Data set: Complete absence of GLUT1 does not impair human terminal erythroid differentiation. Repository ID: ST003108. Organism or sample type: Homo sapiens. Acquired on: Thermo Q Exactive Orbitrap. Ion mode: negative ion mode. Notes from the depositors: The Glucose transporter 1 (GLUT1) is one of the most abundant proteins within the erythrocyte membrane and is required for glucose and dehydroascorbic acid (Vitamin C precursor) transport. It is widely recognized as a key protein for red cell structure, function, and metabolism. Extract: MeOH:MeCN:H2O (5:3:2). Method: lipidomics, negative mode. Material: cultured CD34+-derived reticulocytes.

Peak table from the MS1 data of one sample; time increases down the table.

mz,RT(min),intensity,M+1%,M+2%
515.374,2.83,9.9e4,38,-
509.330,2.83,4.5e4,-,-
716.488,2.83,4.1e4,-,-
314.078,2.83,3.6e4,-,-
474.257,2.83,3.5e4,-,-
542.370,2.83,3.2e4,-,-
672.150,2.83,2.9e4,-,-
950.527,2.83,2.6e4,-,-
315.075,2.83,2.3e4,-,-
507.351,2.84,1.4e5,-,-
833.536,2.84,5.7e4,-,-
462.257,2.84,5.0e4,55,-
845.536,2.84,3.5e4,-,-
822.493,2.84,2.8e4,-,-
869.538,2.84,2.8e4,-,-
1026.580,2.85,1.1e5,65,-
508.356,2.85,1.0e5,33,-
746.498,2.85,8.8e4,48,-
775.562,2.85,7.7e4,-,-
925.521,2.85,7.2e4,51,-
963.584,2.85,7.0e4,56,-
534.356,2.85,5.0e4,-,-
1123.567,2.85,4.4e4,80,-
804.540,2.85,4.0e4,-,-
687.413,2.85,4.0e4,-,-
975.537,2.85,3.8e4,-,-
662.441,2.85,3.7e4,-,-
904.593,2.85,3.4e4,-,-
295.264,2.85,1.8e5,21,-
445.333,2.85,1.1e5,-,-
650.441,2.85,8.3e4,-,-
720.898,2.85,4.6e4,-,-
627.464,2.85,4.4e4,-,-
527.395,2.85,3.8e4,-,-
1107.571,2.86,1.4e5,78,33
671.417,2.86,5.4e4,52,-
857.522,2.86,5.3e4,-,-
1031.622,2.86,4.9e4,-,-
900.532,2.86,4.6e4,-,-
375.294,2.86,4.1e4,-,-
962.634,2.86,3.1e4,59,-
313.239,2.86,2.6e4,-,-
503.127,2.87,4.9e4,-,-
795.501,2.87,3.7e4,-,-
220.146,2.87,3.2e4,-,-
744.482,2.87,2.5e4,-,-
227.107,2.87,2.4e4,-,-
168.002,2.87,2.4e4,-,-
1019.520,2.88,1.9e5,-,-
1015.618,2.88,1.6e5,65,-
470.261,2.88,1.1e5,40,-
165.836,2.88,4.4e4,-,-
163.839,2.88,4.2e4,-,-
391.317,2.88,4.0e4,-,-
872.566,2.89,1.9e5,51,-
216.880,2.89,1.2e5,-,-
192.856,2.89,1.1e5,-,-
481.332,2.89,1.1e5,-,-
787.496,2.89,9.2e4,-,-
772.513,2.89,8.8e4,38,-
218.876,2.89,6.5e4,-,-
901.598,2.89,5.6e4,-,-
788.545,2.89,5.5e4,-,-
551.468,2.89,4.4e4,-,-
495.369,2.89,4.1e4,-,-
207.113,2.89,4.1e4,-,-
239.129,2.89,4.0e4,-,-
942.608,2.89,3.9e4,-,-
375.181,2.89,3.3e4,-,-
301.166,2.89,3.3e4,-,-
183.004,2.89,3.3e4,-,-
355.089,2.89,3.1e4,-,-
257.103,2.89,3.0e4,-,-
197.906,2.89,2.8e4,-,-
186.113,2.89,2.7e4,-,-
351.251,2.90,1.9e5,-,-
757.657,2.90,1.9e5,60,-
812.509,2.90,1.9e5,44,-
284.767,2.90,1.9e5,-,-
460.224,2.90,1.9e5,-,-
341.223,2.90,1.8e5,-,-
454.390,2.90,1.7e5,-,-
282.773,2.90,1.6e5,-,-
389.279,2.90,1.5e5,-,-
171.884,2.90,1.4e5,-,-
463.346,2.90,1.4e5,-,-
156.980,2.90,1.4e5,-,-
441.253,2.90,1.4e5,-,-
173.081,2.90,1.3e5,-,-
447.270,2.90,1.3e5,-,-
425.276,2.90,1.2e5,-,-
461.223,2.90,1.1e5,-,-
949.521,2.90,8.0e4,-,-
819.558,2.90,7.6e4,-,-
868.534,2.90,7.2e4,-,-
161.913,2.90,6.6e4,-,-
945.574,2.90,6.0e4,-,-
786.528,2.90,5.9e4,-,-
730.467,2.90,5.3e4,-,-
1008.568,2.90,5.1e4,-,-
